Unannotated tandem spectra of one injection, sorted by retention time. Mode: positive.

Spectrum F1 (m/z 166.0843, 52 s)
ms2 = [(84.960, 2), (106.027, 1), (120.081, 88), (121.085, 7), (125.985, 1), (131.050, 3), (132.054, 2), (143.995, 2), (149.063, 4), (166.086, 100)]

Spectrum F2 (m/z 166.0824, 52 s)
ms2 = [(109.108, 3), (120.080, 100), (120.980, 3), (121.085, 7), (121.107, 2), (131.044, 2), (143.998, 4), (149.059, 6), (149.083, 2), (162.010, 2)]

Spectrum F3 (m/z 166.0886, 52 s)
ms2 = [(103.049, 2), (104.059, 1), (109.023, 2), (120.081, 100), (121.087, 10), (131.048, 7), (142.966, 2), (143.992, 2), (149.059, 7), (166.088, 94)]

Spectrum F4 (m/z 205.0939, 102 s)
ms2 = [(146.059, 6), (159.095, 5), (160.094, 5), (165.024, 5), (169.133, 6), (171.105, 4), (186.963, 6), (188.071, 100), (188.124, 5), (189.076, 13)]

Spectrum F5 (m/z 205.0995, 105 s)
ms2 = [(135.945, 4), (144.075, 6), (146.061, 10), (147.060, 3), (159.094, 4), (187.000, 4), (188.071, 100), (189.072, 9), (205.100, 20)]

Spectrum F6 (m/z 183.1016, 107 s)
ms2 = [(123.080, 10), (123.120, 3), (141.960, 19), (144.006, 8), (159.969, 63), (161.969, 7), (177.974, 7), (183.100, 100)]

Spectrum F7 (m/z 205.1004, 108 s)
ms2 = [(132.084, 3), (144.077, 6), (146.058, 21), (159.089, 5), (160.075, 3), (187.960, 1), (188.071, 100), (189.072, 13)]

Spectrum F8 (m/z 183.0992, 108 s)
ms2 = [(97.969, 11), (142.960, 10), (159.968, 17), (177.976, 9), (183.098, 100)]

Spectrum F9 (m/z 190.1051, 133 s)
ms2 = [(144.101, 100), (156.082, 32), (162.053, 24), (172.102, 23), (190.107, 73)]

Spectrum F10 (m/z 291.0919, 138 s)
ms2 = [(107.068, 15), (123.042, 38), (124.044, 22), (138.063, 6), (139.038, 100), (151.033, 11), (161.056, 23), (165.051, 13), (181.054, 7), (188.008, 7)]

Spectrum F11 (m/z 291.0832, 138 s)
ms2 = [(123.047, 27), (139.042, 40), (147.054, 15), (151.038, 17), (165.057, 41), (166.058, 29), (179.081, 15), (181.073, 16), (227.077, 17), (291.086, 100)]

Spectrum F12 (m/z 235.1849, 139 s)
ms2 = [(86.097, 15), (121.067, 6), (168.040, 7), (229.988, 5), (235.184, 100)]

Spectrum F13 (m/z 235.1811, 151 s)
ms2 = [(86.098, 20), (201.145, 2), (207.050, 3), (211.998, 3), (235.183, 100)]

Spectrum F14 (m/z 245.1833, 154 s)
ms2 = [(86.099, 32), (132.099, 14), (153.094, 18), (169.127, 15), (188.967, 16), (199.185, 18), (211.133, 44), (227.110, 14), (229.140, 28), (245.186, 100)]

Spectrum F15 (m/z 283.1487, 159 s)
ms2 = [(85.101, 80), (140.989, 67), (164.086, 63), (213.084, 100), (227.069, 84), (239.142, 61), (242.946, 86), (259.055, 89), (265.140, 77), (267.179, 61)]

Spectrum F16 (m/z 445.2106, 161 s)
ms2 = [(159.078, 5), (175.076, 5), (193.086, 10), (217.119, 9), (247.128, 28), (248.135, 9), (265.141, 100), (266.144, 11), (293.038, 5), (365.064, 6)]

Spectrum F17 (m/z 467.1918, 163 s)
ms2 = [(84.081, 10), (171.065, 11), (251.129, 6), (257.075, 8), (273.113, 3), (277.131, 7), (281.124, 10), (287.065, 9), (467.187, 100)]

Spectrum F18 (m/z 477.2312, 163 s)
ms2 = [(163.062, 5), (209.009, 6), (246.129, 7), (275.034, 5), (333.017, 6), (356.001, 5), (399.053, 5), (469.154, 4), (475.416, 4), (477.230, 100)]

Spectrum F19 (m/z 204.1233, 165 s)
ms2 = [(86.095, 24), (137.133, 14), (158.117, 100), (163.036, 11), (177.974, 5), (186.113, 10), (204.126, 62)]

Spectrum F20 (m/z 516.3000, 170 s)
ms2 = [(89.064, 24), (125.037, 19), (133.086, 36), (255.033, 23), (304.942, 18), (308.126, 18), (333.133, 21), (499.282, 100), (500.280, 33), (516.294, 57)]

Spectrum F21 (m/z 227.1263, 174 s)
ms2 = [(176.023, 14), (208.130, 7), (208.996, 9), (227.125, 100)]

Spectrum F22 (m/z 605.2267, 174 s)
ms2 = [(167.072, 5), (249.129, 6), (250.115, 9), (267.153, 9), (268.121, 7), (293.062, 5), (308.058, 6), (397.156, 6), (408.174, 6), (605.221, 100)]

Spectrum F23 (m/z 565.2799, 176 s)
ms2 = [(177.055, 8), (181.054, 8), (275.127, 9), (324.151, 7), (365.082, 14), (428.864, 5), (531.156, 5), (562.316, 9), (563.127, 32), (565.282, 100)]

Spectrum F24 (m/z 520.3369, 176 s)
ms2 = [(133.052, 20), (133.090, 31), (169.068, 27), (177.103, 22), (219.102, 64), (257.094, 22), (277.112, 19), (291.127, 20), (503.301, 86), (520.343, 100)]

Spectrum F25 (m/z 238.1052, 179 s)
ms2 = [(84.042, 11), (120.082, 31), (166.087, 52), (167.083, 22), (175.023, 10), (179.152, 13), (192.104, 100), (193.106, 29), (205.084, 10), (220.099, 25)]

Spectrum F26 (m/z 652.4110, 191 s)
ms2 = [(133.085, 19), (177.113, 19), (181.057, 19), (326.157, 19), (369.185, 18), (394.179, 18), (507.130, 19), (635.395, 28), (636.388, 26), (652.419, 100)]

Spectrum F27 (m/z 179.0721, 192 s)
ms2 = [(138.990, 10), (161.063, 15), (163.128, 8), (179.069, 100)]

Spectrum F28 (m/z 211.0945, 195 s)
ms2 = [(99.045, 3), (100.048, 8), (152.004, 6), (162.004, 11), (178.066, 12), (193.140, 6), (208.065, 5), (211.092, 100)]

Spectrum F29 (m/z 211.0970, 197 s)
ms2 = [(97.102, 9), (137.061, 14), (193.154, 50), (194.118, 11), (211.093, 100)]

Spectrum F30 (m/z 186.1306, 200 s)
ms2 = [(127.095, 12), (163.116, 100), (163.949, 14), (164.112, 10), (167.081, 12), (167.107, 15), (168.111, 10), (176.083, 14), (186.130, 41)]

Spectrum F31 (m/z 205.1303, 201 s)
ms2 = [(137.091, 14), (137.967, 9), (165.115, 14), (171.087, 11), (178.118, 14), (205.134, 100)]

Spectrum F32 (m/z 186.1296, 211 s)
ms2 = [(101.038, 8), (102.966, 12), (135.087, 11), (162.103, 8), (163.114, 100), (164.155, 3), (167.103, 7), (176.941, 6), (181.121, 29), (186.131, 52)]

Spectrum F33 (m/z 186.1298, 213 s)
ms2 = [(99.064, 13), (127.095, 18), (135.081, 10), (146.111, 19), (147.114, 17), (163.113, 100), (170.057, 14), (181.125, 28), (181.956, 12), (186.132, 55)]

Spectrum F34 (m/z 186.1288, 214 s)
ms2 = [(89.043, 10), (105.073, 12), (107.053, 12), (117.064, 10), (123.942, 11), (145.104, 16), (151.115, 12), (163.114, 100), (181.130, 31), (182.130, 13)]

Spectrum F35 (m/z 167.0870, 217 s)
ms2 = [(84.959, 9), (85.960, 4), (107.092, 6), (124.085, 3), (125.043, 4), (152.062, 9), (162.004, 9), (165.072, 11), (167.086, 100)]

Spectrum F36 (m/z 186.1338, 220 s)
ms2 = [(80.020, 9), (95.016, 10), (139.115, 16), (145.100, 12), (163.114, 91), (164.126, 22), (177.020, 10), (181.126, 21), (182.127, 13), (186.130, 100)]

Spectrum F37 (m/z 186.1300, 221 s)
ms2 = [(103.060, 15), (112.120, 15), (145.106, 22), (163.114, 100), (164.125, 29), (167.113, 16), (169.156, 10), (181.126, 12), (182.132, 16), (186.131, 99)]

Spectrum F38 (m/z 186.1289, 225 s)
ms2 = [(77.006, 12), (144.083, 8), (145.106, 9), (146.111, 7), (163.116, 82), (164.118, 24), (181.125, 51), (181.947, 7), (182.128, 6), (186.129, 100)]

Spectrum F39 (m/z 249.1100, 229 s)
ms2 = [(149.086, 10), (173.134, 16), (193.012, 15), (207.979, 15), (215.018, 10), (219.995, 10), (222.966, 12), (231.156, 10), (247.020, 9), (249.112, 100)]

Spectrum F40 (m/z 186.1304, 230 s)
ms2 = [(84.958, 6), (99.060, 6), (100.965, 6), (116.002, 5), (127.093, 14), (145.106, 5), (163.113, 100), (164.117, 12), (181.125, 21), (186.130, 36)]

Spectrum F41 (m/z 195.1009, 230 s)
ms2 = [(169.946, 32), (187.031, 36), (195.098, 100)]

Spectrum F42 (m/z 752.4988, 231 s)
ms2 = [(147.101, 15), (164.077, 16), (165.066, 23), (167.069, 15), (173.118, 17), (175.136, 22), (490.946, 17), (711.919, 19), (735.487, 18), (752.494, 100)]

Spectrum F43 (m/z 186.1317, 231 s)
ms2 = [(75.027, 10), (145.106, 23), (163.115, 100), (163.196, 2), (164.118, 13), (181.126, 16), (186.131, 40)]

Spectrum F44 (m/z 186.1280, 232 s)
ms2 = [(77.010, 5), (86.102, 4), (121.071, 6), (127.096, 10), (145.102, 10), (146.114, 4), (163.117, 100), (181.126, 35), (182.129, 4), (186.131, 44)]

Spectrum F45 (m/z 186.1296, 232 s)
ms2 = [(113.097, 7), (127.095, 16), (140.145, 7), (145.106, 27), (163.114, 100), (164.118, 12), (167.970, 7), (181.128, 23), (182.123, 10), (186.133, 71)]

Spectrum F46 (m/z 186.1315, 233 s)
ms2 = [(99.063, 7), (127.093, 12), (130.046, 4), (145.105, 19), (146.101, 6), (163.114, 100), (165.110, 7), (181.127, 24), (182.124, 6), (186.130, 60)]

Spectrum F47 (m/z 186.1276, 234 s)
ms2 = [(79.015, 5), (89.041, 6), (127.096, 5), (145.103, 16), (163.115, 100), (164.113, 11), (167.001, 7), (167.103, 6), (181.126, 53), (186.131, 79)]

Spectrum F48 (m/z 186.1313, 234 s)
ms2 = [(121.063, 5), (127.095, 12), (139.086, 6), (140.059, 8), (144.958, 7), (145.108, 5), (163.114, 86), (164.112, 10), (181.124, 40), (186.130, 100)]

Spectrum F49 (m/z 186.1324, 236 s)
ms2 = [(75.065, 7), (85.046, 5), (89.043, 6), (95.013, 7), (99.059, 8), (107.052, 7), (145.106, 23), (163.114, 79), (181.124, 27), (186.132, 100)]

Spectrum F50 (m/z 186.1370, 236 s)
ms2 = [(75.025, 5), (89.041, 6), (99.065, 16), (107.052, 7), (126.063, 7), (127.092, 4), (145.104, 26), (163.115, 100), (164.118, 16), (181.127, 29)]

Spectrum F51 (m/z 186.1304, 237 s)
ms2 = [(95.018, 7), (121.066, 6), (127.089, 11), (145.103, 31), (163.115, 100), (163.964, 5), (164.115, 7), (177.015, 5), (181.127, 14), (186.131, 71)]

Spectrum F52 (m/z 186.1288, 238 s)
ms2 = [(75.024, 4), (85.062, 4), (96.012, 6), (125.097, 4), (127.092, 17), (145.104, 7), (163.115, 100), (164.120, 10), (181.127, 54), (186.131, 70)]

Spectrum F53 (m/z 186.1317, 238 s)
ms2 = [(99.062, 11), (103.058, 7), (128.092, 6), (145.106, 16), (163.115, 100), (164.121, 23), (165.116, 10), (181.126, 40), (183.120, 12), (186.132, 68)]

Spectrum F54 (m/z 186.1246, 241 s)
ms2 = [(78.006, 6), (95.084, 5), (97.031, 6), (99.064, 11), (117.982, 6), (145.105, 30), (163.115, 100), (164.114, 23), (181.123, 47), (181.951, 5)]

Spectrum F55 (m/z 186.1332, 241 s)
ms2 = [(80.021, 3), (135.085, 4), (145.103, 22), (145.958, 3), (146.109, 4), (163.115, 100), (163.210, 2), (164.120, 3), (181.125, 28), (186.131, 55)]

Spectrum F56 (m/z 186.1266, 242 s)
ms2 = [(97.988, 6), (117.075, 7), (127.091, 17), (145.105, 32), (155.078, 4), (163.114, 100), (164.119, 31), (168.119, 9), (181.125, 35), (182.129, 5)]

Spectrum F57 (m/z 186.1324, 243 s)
ms2 = [(113.025, 6), (122.103, 5), (127.094, 13), (145.103, 19), (146.110, 5), (163.115, 100), (164.119, 6), (181.128, 21), (182.127, 10), (186.131, 78)]

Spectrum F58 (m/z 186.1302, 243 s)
ms2 = [(99.064, 9), (127.093, 11), (128.094, 4), (145.105, 12), (163.116, 100), (164.123, 7), (169.084, 6), (181.129, 27), (182.128, 10), (186.129, 79)]

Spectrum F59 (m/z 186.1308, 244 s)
ms2 = [(91.050, 6), (127.097, 14), (145.106, 14), (163.115, 100), (164.115, 23), (169.090, 6), (181.125, 20), (182.125, 7), (183.130, 8), (186.131, 95)]

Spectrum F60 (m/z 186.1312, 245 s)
ms2 = [(83.086, 5), (85.046, 5), (91.057, 6), (127.096, 7), (145.102, 5), (163.113, 100), (164.113, 19), (181.125, 39), (182.132, 7), (186.130, 58)]

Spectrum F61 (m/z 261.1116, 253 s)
ms2 = [(151.112, 14), (161.091, 14), (173.008, 21), (200.175, 15), (209.136, 5), (242.248, 12), (243.108, 15), (261.115, 100)]

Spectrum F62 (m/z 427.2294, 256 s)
ms2 = [(115.040, 7), (169.112, 8), (173.114, 8), (181.053, 9), (188.982, 10), (203.129, 8), (309.184, 11), (311.134, 7), (339.112, 7), (427.232, 100)]

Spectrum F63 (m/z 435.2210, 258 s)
ms2 = [(179.074, 29), (183.106, 30), (197.100, 34), (311.171, 43), (339.160, 34), (357.173, 50), (397.206, 36), (398.198, 43), (415.211, 100), (433.260, 32)]

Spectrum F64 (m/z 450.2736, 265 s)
ms2 = [(227.123, 26), (245.144, 100), (246.140, 64), (267.103, 23), (341.231, 22), (397.208, 20), (398.219, 20), (415.228, 68), (416.216, 21), (433.250, 18)]

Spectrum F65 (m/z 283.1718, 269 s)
ms2 = [(91.053, 20), (101.064, 15), (107.051, 100), (109.056, 18), (175.112, 12), (189.127, 42), (219.002, 12), (224.140, 13), (267.194, 11), (283.168, 69)]

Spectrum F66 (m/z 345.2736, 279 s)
ms2 = [(226.216, 100), (227.218, 56), (292.161, 7), (300.147, 5), (309.201, 17), (343.175, 10), (345.279, 61)]

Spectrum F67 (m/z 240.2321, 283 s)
ms2 = [(239.088, 18), (240.231, 100)]

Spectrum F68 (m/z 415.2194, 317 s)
ms2 = [(107.087, 14), (111.043, 8), (117.074, 9), (119.085, 100), (120.091, 16), (191.111, 14), (235.088, 10), (313.205, 6), (354.210, 7), (381.037, 11)]

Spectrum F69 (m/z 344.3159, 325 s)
ms2 = [(119.051, 20), (225.230, 17), (242.246, 28), (255.232, 23), (261.112, 20), (276.269, 15), (278.283, 16), (291.270, 26), (308.295, 100), (325.247, 30)]

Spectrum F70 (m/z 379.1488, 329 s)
ms2 = [(123.043, 100), (153.093, 57), (157.107, 61), (257.067, 75), (267.152, 24), (298.249, 55), (361.270, 51), (363.210, 82)]

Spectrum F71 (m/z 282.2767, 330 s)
ms2 = [(179.141, 71), (225.188, 53), (226.164, 39), (252.270, 100), (253.275, 46), (256.083, 14), (259.125, 36), (266.223, 37)]

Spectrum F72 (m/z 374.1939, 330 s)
ms2 = [(119.049, 46), (120.045, 10), (237.114, 100), (253.214, 10), (255.234, 18), (256.243, 20), (270.945, 13), (297.190, 13), (335.060, 11), (369.128, 11)]

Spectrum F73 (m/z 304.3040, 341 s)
ms2 = [(91.054, 7), (92.063, 1), (212.134, 1), (212.236, 11), (213.238, 4), (239.199, 1), (240.992, 1), (287.169, 1), (302.293, 1), (304.300, 100)]

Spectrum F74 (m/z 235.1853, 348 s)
ms2 = [(86.096, 100), (100.080, 10), (133.968, 26), (210.951, 19)]

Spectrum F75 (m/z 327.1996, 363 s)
ms2 = [(91.054, 50), (117.070, 17), (147.116, 26), (177.024, 28), (181.166, 24), (216.191, 17), (253.001, 34), (290.256, 18), (310.317, 75), (327.195, 100)]

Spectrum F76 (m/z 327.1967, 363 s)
ms2 = [(91.053, 18), (93.069, 28), (98.108, 21), (107.054, 20), (165.030, 15), (169.084, 17), (170.993, 17), (257.119, 17), (303.158, 20), (327.195, 100)]

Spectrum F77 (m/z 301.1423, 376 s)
ms2 = [(301.144, 100), (301.218, 12)]

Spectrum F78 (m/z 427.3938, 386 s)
ms2 = [(197.081, 1), (275.203, 1), (289.213, 1), (324.325, 100), (325.332, 17), (326.329, 2), (385.191, 1), (427.387, 19)]

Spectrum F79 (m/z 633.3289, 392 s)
ms2 = [(117.090, 9), (147.107, 5), (181.118, 5), (419.259, 5), (513.372, 9), (514.390, 5), (565.427, 5), (613.451, 7), (631.392, 6), (633.326, 100)]

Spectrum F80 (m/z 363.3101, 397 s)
ms2 = [(89.063, 21), (99.118, 17), (125.137, 13), (129.100, 13), (134.090, 14), (177.114, 39), (195.131, 26), (327.181, 14), (361.363, 14), (363.311, 100)]

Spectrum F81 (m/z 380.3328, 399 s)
ms2 = [(99.050, 13), (107.073, 8), (127.151, 9), (133.088, 20), (151.099, 9), (187.152, 8), (195.121, 8), (363.311, 100), (364.319, 13), (365.321, 10)]

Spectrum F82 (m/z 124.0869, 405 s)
ms2 = [(96.091, 12), (124.087, 100)]

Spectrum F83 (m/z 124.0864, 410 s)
ms2 = [(123.079, 4), (124.039, 11), (124.086, 100), (124.118, 5)]

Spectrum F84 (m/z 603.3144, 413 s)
ms2 = [(163.077, 8), (177.109, 6), (185.130, 5), (426.338, 5), (483.371, 9), (484.362, 8), (486.247, 5), (523.409, 6), (524.406, 7), (603.318, 100)]

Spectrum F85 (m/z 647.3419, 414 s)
ms2 = [(167.091, 2), (181.052, 2), (309.131, 2), (459.347, 2), (489.312, 2), (527.395, 7), (528.392, 6), (533.337, 2), (567.381, 2), (647.340, 100)]

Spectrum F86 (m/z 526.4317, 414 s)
ms2 = [(89.057, 24), (133.089, 24), (145.105, 12), (186.141, 12), (313.220, 11), (465.373, 13), (509.406, 100), (510.392, 14), (510.414, 21), (511.402, 14)]

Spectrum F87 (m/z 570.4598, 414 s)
ms2 = [(133.087, 17), (177.108, 19), (195.057, 20), (204.026, 17), (221.137, 23), (391.306, 19), (539.999, 21), (553.408, 27), (554.441, 26), (570.466, 100)]

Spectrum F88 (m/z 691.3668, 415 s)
ms2 = [(123.083, 2), (195.103, 2), (223.154, 2), (227.130, 4), (283.134, 2), (571.425, 12), (590.429, 3), (591.434, 2), (689.389, 4), (691.367, 100)]

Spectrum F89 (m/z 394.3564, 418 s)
ms2 = [(109.097, 9), (151.099, 9), (195.125, 20), (247.240, 10), (255.212, 13), (287.277, 10), (289.290, 14), (335.143, 10), (377.324, 100), (378.323, 36)]

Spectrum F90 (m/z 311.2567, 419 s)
ms2 = [(121.099, 3), (125.096, 2), (151.074, 2), (157.126, 3), (167.140, 2), (171.141, 2), (236.175, 3), (242.227, 2), (301.177, 2), (311.254, 100)]

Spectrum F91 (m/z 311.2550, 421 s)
ms2 = [(177.135, 96), (207.127, 100), (225.163, 70), (255.121, 50), (293.286, 97)]

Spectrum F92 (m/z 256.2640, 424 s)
ms2 = [(97.103, 10), (195.175, 8), (197.155, 10), (219.211, 6), (237.222, 22), (256.261, 100)]

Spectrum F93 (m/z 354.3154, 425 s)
ms2 = [(104.074, 9), (111.115, 10), (121.105, 10), (147.085, 10), (213.038, 8), (313.294, 22), (314.291, 10), (331.304, 100), (332.306, 18), (354.318, 73)]

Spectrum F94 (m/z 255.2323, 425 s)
ms2 = [(95.089, 83), (102.092, 100), (185.152, 65), (213.165, 89), (219.209, 52), (237.218, 44), (238.217, 73), (240.220, 15)]

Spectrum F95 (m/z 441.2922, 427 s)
ms2 = [(89.061, 25), (151.098, 21), (173.098, 11), (233.224, 15), (361.330, 100), (362.335, 22), (367.169, 12), (370.320, 10), (423.354, 18), (425.349, 11)]

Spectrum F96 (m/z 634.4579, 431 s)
ms2 = [(133.107, 2), (137.133, 3), (171.115, 3), (173.138, 2), (187.147, 3), (209.116, 3), (233.169, 3), (427.321, 2), (631.456, 2), (634.457, 100)]

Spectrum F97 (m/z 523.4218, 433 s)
ms2 = [(89.059, 26), (117.090, 20), (133.087, 64), (177.112, 82), (283.175, 21), (285.280, 40), (327.203, 100), (328.205, 30), (489.346, 24), (523.425, 96)]

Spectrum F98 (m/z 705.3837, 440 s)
ms2 = [(229.138, 3), (239.090, 3), (243.119, 3), (265.103, 4), (265.157, 3), (585.430, 11), (586.450, 4), (606.454, 3), (625.488, 5), (705.380, 100)]

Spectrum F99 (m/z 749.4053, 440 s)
ms2 = [(99.042, 2), (153.093, 3), (243.126, 2), (293.239, 2), (629.456, 14), (647.440, 2), (649.471, 4), (669.462, 3), (669.527, 3), (749.407, 100)]

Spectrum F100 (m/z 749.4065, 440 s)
ms2 = [(196.073, 3), (331.157, 2), (600.454, 2), (629.448, 6), (630.457, 5), (649.479, 4), (669.512, 5), (670.523, 3), (747.484, 6), (749.408, 100)]

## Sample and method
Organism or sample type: Homo sapiens
Acquired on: maXis
Preparation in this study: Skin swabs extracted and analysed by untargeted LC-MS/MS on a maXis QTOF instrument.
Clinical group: healthy
Material: skin swab
Study: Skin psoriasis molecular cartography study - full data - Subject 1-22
